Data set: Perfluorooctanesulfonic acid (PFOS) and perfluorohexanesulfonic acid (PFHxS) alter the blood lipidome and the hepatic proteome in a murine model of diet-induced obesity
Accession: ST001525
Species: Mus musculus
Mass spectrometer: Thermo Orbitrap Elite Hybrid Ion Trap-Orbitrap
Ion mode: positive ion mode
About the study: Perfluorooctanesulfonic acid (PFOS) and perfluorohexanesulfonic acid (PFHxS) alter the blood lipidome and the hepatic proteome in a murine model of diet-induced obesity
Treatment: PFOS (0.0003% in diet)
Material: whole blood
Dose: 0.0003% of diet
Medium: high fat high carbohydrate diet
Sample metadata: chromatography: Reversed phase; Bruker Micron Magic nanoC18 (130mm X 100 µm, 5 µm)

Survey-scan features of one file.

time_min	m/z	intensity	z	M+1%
25.60	661.804	2.3e3	2	46
25.60	650.813	1.7e3	-	-
25.60	655.769	1.4e3	2	76
25.60	448.228	1.1e3	-	-
25.60	775.705	1.1e3	3	88
25.60	358.071	9.6e2	-	-
25.64	664.282	2.4e3	2	67
25.64	642.300	1.9e3	-	-
25.64	442.912	1.6e3	3	55
25.64	625.274	1.4e3	-	-
25.64	435.585	1.1e3	3	101
25.64	723.337	1.0e3	-	-
25.67	652.343	6.1e3	2	57
25.67	422.582	2.5e3	3	61
25.67	429.909	1.8e3	3	64
25.67	428.258	1.2e3	-	-
25.67	615.260	1.2e3	-	-
25.72	444.564	3.3e3	3	81
25.72	522.812	3.3e3	2	52
25.72	514.298	2.6e3	2	42
25.72	536.280	2.4e3	-	-
25.72	533.803	2.0e3	-	-
25.72	531.325	1.5e3	-	-
25.72	442.558	1.3e3	3	87
25.76	701.867	3.9e3	-	-
25.76	437.571	2.0e3	-	-
25.76	441.261	1.6e3	-	-
25.76	700.834	1.4e3	-	-
25.79	690.374	5.9e3	2	63
25.79	692.852	5.5e3	2	60
25.79	478.544	1.9e3	-	-
25.79	703.312	1.5e3	-	-
25.85	673.348	8.5e3	2	67
25.85	681.861	6.2e3	2	67
25.85	706.320	3.4e3	2	53
25.85	703.843	3.4e3	2	52
25.85	684.338	3.3e3	2	76
25.85	502.814	3.0e3	-	-
25.85	494.301	1.6e3	-	-
25.92	437.258	5.7e3	3	64
